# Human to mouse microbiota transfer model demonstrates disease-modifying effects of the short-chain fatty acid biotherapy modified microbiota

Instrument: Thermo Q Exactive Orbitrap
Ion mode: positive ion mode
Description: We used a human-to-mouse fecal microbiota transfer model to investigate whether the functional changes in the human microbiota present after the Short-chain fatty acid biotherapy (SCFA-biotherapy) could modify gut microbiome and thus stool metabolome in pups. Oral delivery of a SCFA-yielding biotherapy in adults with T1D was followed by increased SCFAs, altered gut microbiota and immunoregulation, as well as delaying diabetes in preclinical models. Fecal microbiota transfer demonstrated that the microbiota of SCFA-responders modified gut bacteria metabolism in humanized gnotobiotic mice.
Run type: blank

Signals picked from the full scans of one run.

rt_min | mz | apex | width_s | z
3.93 | 271.1536 | 1.9e5 | 55 | -
3.93 | 409.3430 | 1.8e5 | 40 | -
3.93 | 304.1917 | 1.7e5 | 9 | -
3.93 | 247.1545 | 1.7e5 | 23 | -
3.93 | 343.3074 | 1.6e5 | 15 | -
3.93 | 223.1083 | 1.6e5 | 15 | -
3.93 | 679.4514 | 1.4e5 | 25 | -
3.93 | 161.0710 | 1.1e5 | 8 | -
3.95 | 251.1648 | 1.8e5 | 47 | -
3.95 | 148.0972 | 1.5e5 | 8 | -
3.95 | 380.2421 | 1.3e5 | 54 | -
3.95 | 184.1701 | 1.3e5 | 4 | -
3.96 | 332.1202 | 2.3e5 | 46 | -
3.96 | 295.2388 | 2.1e5 | 53 | -
3.96 | 159.0725 | 1.6e5 | 7 | -
3.96 | 290.2777 | 1.5e5 | 8 | -
3.96 | 245.2309 | 1.4e5 | 37 | -
3.96 | 342.2482 | 1.4e5 | 23 | -
3.96 | 340.3570 | 1.4e5 | 17 | -
3.96 | 135.1018 | 1.3e5 | 9 | -
3.98 | 207.1864 | 4.0e5 | 10 | -
3.98 | 211.1335 | 2.7e5 | 75 | -
3.98 | 242.2120 | 2.5e5 | 30 | -
3.98 | 240.1963 | 1.8e5 | 13 | -
3.98 | 271.2269 | 1.4e5 | 7 | -
3.98 | 189.1489 | 1.4e5 | 14 | -
3.99 | 101.0962 | 3.5e5 | 27 | -
3.99 | 224.2091 | 3.0e5 | 17 | -
3.99 | 455.3841 | 2.1e5 | 51 | -
3.99 | 216.1599 | 1.7e5 | 11 | -
3.99 | 207.2359 | 1.7e5 | 14 | -
3.99 | 180.1027 | 1.6e5 | 31 | -
4.01 | 95.0857 | 1.9e5 | 76 | -
4.01 | 679.5728 | 1.5e5 | 48 | -
4.01 | 316.2852 | 1.5e5 | 23 | -
4.01 | 122.0719 | 1.3e5 | 4 | -
4.01 | 137.0713 | 1.2e5 | 12 | -
4.01 | 290.8851 | 1.2e5 | 8 | -
4.02 | 304.2852 | 4.5e5 | 61 | -
4.02 | 274.2017 | 2.9e5 | 13 | -
4.02 | 128.0821 | 2.7e5 | 6 | -
4.02 | 168.1236 | 2.1e5 | 14 | -
4.02 | 220.1338 | 1.5e5 | 27 | -
4.02 | 228.1600 | 1.5e5 | 23 | -
4.02 | 127.0869 | 1.4e5 | 8 | -
4.02 | 456.3537 | 1.4e5 | 6 | -
4.04 | 258.2068 | 2.8e5 | 17 | -
4.04 | 201.1768 | 1.7e5 | 13 | -
4.04 | 201.1683 | 1.3e5 | 14 | -
4.04 | 273.1696 | 1.3e5 | 8 | -
4.04 | 221.1543 | 1.3e5 | 5 | -
4.04 | 210.1494 | 9.9e4 | 7 | -
4.04 | 153.1023 | 9.8e4 | 8 | -
4.05 | 318.2283 | 1.9e5 | 23 | -
4.07 | 331.3211 | 2.2e5 | 71 | -
4.07 | 472.3780 | 1.7e5 | 13 | -
4.07 | 211.0969 | 1.6e5 | 14 | -
4.07 | 259.2050 | 1.3e5 | 8 | -
4.07 | 381.3127 | 1.3e5 | 11 | -
4.07 | 154.0867 | 1.2e5 | 12 | -
4.07 | 253.2167 | 1.2e5 | 9 | -
4.07 | 181.0865 | 1.1e5 | 10 | -
4.09 | 354.3372 | 2.8e5 | 82 | -
4.09 | 310.2386 | 1.8e5 | 72 | -
4.09 | 167.1435 | 1.5e5 | 28 | -
4.09 | 113.0599 | 1.5e5 | 52 | -
4.09 | 221.1394 | 1.5e5 | 6 | -
4.09 | 147.0809 | 1.3e5 | 5 | -
4.09 | 157.0864 | 1.2e5 | 7 | -
4.10 | 275.2586 | 3.9e5 | 42 | -
4.10 | 246.1703 | 1.8e5 | 20 | -
4.10 | 216.1237 | 1.8e5 | 7 | -
4.10 | 191.1435 | 1.3e5 | 13 | -
4.10 | 246.1966 | 1.3e5 | 8 | -
4.10 | 322.0783 | 1.1e5 | 8 | -
4.12 | 321.3198 | 2.7e5 | 24 | -
4.12 | 163.1478 | 1.9e5 | 22 | -
4.12 | 114.0664 | 1.4e5 | 14 | -
4.13 | 115.0756 | 1.5e5 | 37 | -
4.13 | 154.0979 | 1.4e5 | 19 | -
4.13 | 217.1436 | 1.3e5 | 9 | -
4.13 | 261.2426 | 1.2e5 | 21 | -
4.15 | 245.1752 | 1.6e5 | 24 | -
4.15 | 173.1734 | 1.5e5 | 69 | -
4.15 | 464.8840 | 1.4e5 | 7 | -
4.15 | 300.2037 | 1.4e5 | 14 | -
4.15 | 372.3114 | 1.2e5 | 12 | -
4.15 | 238.1801 | 1.0e5 | 7 | -
4.16 | 199.1334 | 2.2e5 | 63 | -
4.16 | 278.2121 | 2.1e5 | 75 | -
4.16 | 145.1339 | 2.0e5 | 19 | -
4.16 | 107.9670 | 1.5e5 | 24 | -
4.16 | 702.4967 | 1.5e5 | 28 | -
4.16 | 163.1406 | 1.4e5 | 14 | -
4.16 | 290.2774 | 1.0e5 | 6 | -
4.16 | 103.0756 | 9.9e4 | 8 | -
4.16 | 139.0950 | 8.7e4 | 7 | -
4.18 | 180.1753 | 2.4e5 | 9 | -
4.18 | 318.2283 | 1.5e5 | 14 | -
4.18 | 183.1748 | 1.3e5 | 6 | -
